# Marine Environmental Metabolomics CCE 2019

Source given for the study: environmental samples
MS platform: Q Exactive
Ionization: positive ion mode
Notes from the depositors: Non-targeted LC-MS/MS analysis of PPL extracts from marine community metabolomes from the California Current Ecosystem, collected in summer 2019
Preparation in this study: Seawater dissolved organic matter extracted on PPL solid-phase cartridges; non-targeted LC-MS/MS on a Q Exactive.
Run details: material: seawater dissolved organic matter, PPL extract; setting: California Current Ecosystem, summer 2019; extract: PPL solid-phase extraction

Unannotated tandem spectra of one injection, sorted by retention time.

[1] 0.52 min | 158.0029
M/Z,int
78.998,20
97.008,59
106.992,87
111.969,4
125.003,100
158.003,3

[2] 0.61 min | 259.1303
M/Z,int
151.087,2
170.081,2
184.084,15
185.092,4
199.108,1
212.079,4
213.087,9
223.108,5
244.105,25
259.129,100

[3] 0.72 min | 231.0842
M/Z,int
83.050,2
111.044,3
126.055,2
139.039,2
146.082,4
154.050,2
171.117,4
195.077,2
199.108,2
231.084,100

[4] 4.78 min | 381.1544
M/Z,int
229.122,62
243.101,55
271.133,59
299.128,64
303.125,63
317.139,82
345.134,65
349.138,85
363.146,100
381.160,99

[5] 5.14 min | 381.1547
M/Z,int
138.055,55
215.107,54
229.122,55
257.117,57
303.125,63
317.139,75
345.134,51
349.138,64
363.148,100
381.159,90

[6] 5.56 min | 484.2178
M/Z,int
329.139,45
343.154,52
371.150,70
385.165,62
389.165,57
403.181,68
431.170,97
449.137,43
449.189,100
467.193,41

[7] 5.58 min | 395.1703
M/Z,int
257.117,53
271.133,58
299.129,64
313.144,52
317.140,66
331.155,54
359.149,61
377.161,88
378.159,52
395.174,100

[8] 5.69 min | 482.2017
M/Z,int
341.139,50
369.132,48
383.146,58
387.144,63
401.157,66
419.169,53
429.202,58
433.148,57
447.159,100
465.176,89

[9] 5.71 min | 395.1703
M/Z,int
257.118,73
271.133,70
299.128,89
313.144,74
317.139,75
331.155,73
359.149,66
377.160,100
378.159,63
395.174,84

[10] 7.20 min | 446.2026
M/Z,int
231.102,64
259.097,63
291.124,69
301.108,63
319.118,95
337.129,96
351.145,94
379.137,86
397.147,100
411.161,65

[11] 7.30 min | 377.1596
M/Z,int
81.071,38
109.065,38
137.060,45
299.129,37
299.165,35
331.154,38
359.149,62
359.187,41
359.245,57
377.158,100

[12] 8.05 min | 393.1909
M/Z,int
227.107,59
241.123,67
255.138,72
283.133,57
301.144,61
315.159,100
343.154,56
361.167,55
375.178,60
393.196,94

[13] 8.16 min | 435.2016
M/Z,int
107.086,69
157.101,62
269.154,69
283.133,62
297.148,72
339.159,67
357.170,100
385.164,67
403.179,63
417.187,66

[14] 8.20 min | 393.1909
M/Z,int
241.123,66
255.138,94
283.133,62
297.149,56
301.180,58
315.159,98
343.155,59
361.164,54
375.181,58
393.194,100

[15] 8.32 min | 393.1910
M/Z,int
213.128,51
241.123,55
255.138,72
273.149,49
283.133,60
315.159,73
343.155,53
361.165,52
375.180,53
393.194,100

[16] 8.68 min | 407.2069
M/Z,int
119.086,85
227.107,99
255.139,100
269.119,86
269.153,94
297.148,91
315.159,86
329.175,83
357.170,99
375.184,90

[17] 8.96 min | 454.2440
M/Z,int
184.073,49
281.154,47
299.164,44
327.160,61
355.154,45
359.186,70
373.165,46
387.181,82
405.196,100
419.208,69

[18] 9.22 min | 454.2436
M/Z,int
104.108,55
184.074,100
267.140,52
299.165,57
327.159,90
345.170,54
359.185,69
387.179,76
405.196,85
419.206,79

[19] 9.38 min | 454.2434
M/Z,int
107.086,51
285.149,56
299.164,59
327.160,89
345.170,71
359.186,74
373.164,50
387.181,76
405.196,100
419.207,55

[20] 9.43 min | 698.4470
M/Z,int
93.070,11
107.086,10
123.081,11
133.101,10
157.102,10
184.074,10
214.126,19
536.393,14
662.369,20
698.451,100

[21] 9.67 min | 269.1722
M/Z,int
95.086,31
107.086,37
109.102,29
121.101,32
135.080,34
193.086,29
209.117,49
209.133,31
209.154,31
269.174,100

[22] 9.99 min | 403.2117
M/Z,int
95.086,41
107.086,40
119.086,39
121.101,36
133.101,37
247.146,59
311.165,36
371.187,43
385.198,36
403.210,100

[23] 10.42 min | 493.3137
M/Z,int
81.071,75
93.070,79
95.086,100
107.086,77
109.065,55
119.086,85
121.101,60
133.101,89
145.101,61
159.117,63

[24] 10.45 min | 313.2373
M/Z,int
95.086,34
107.086,32
111.044,57
129.055,46
161.096,38
217.159,46
253.159,51
281.129,46
281.155,38
313.241,100

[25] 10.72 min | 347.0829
M/Z,int
81.071,11
95.086,12
109.102,11
119.086,8
121.101,10
133.101,10
145.101,9
173.133,9
315.194,12
347.083,100

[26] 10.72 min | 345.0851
M/Z,int
81.071,8
95.086,10
109.102,6
121.102,9
133.102,7
229.122,6
285.185,11
313.180,14
313.216,7
345.085,100

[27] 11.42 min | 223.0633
M/Z,int
93.070,38
107.086,43
112.088,40
114.103,43
136.087,41
138.103,32
149.024,41
163.112,78
177.114,44
223.065,100

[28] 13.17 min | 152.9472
M/Z,int
88.953,20
89.003,100
98.008,51
100.015,23
101.011,13
111.969,88
112.018,17
117.960,42
129.979,25
135.970,24
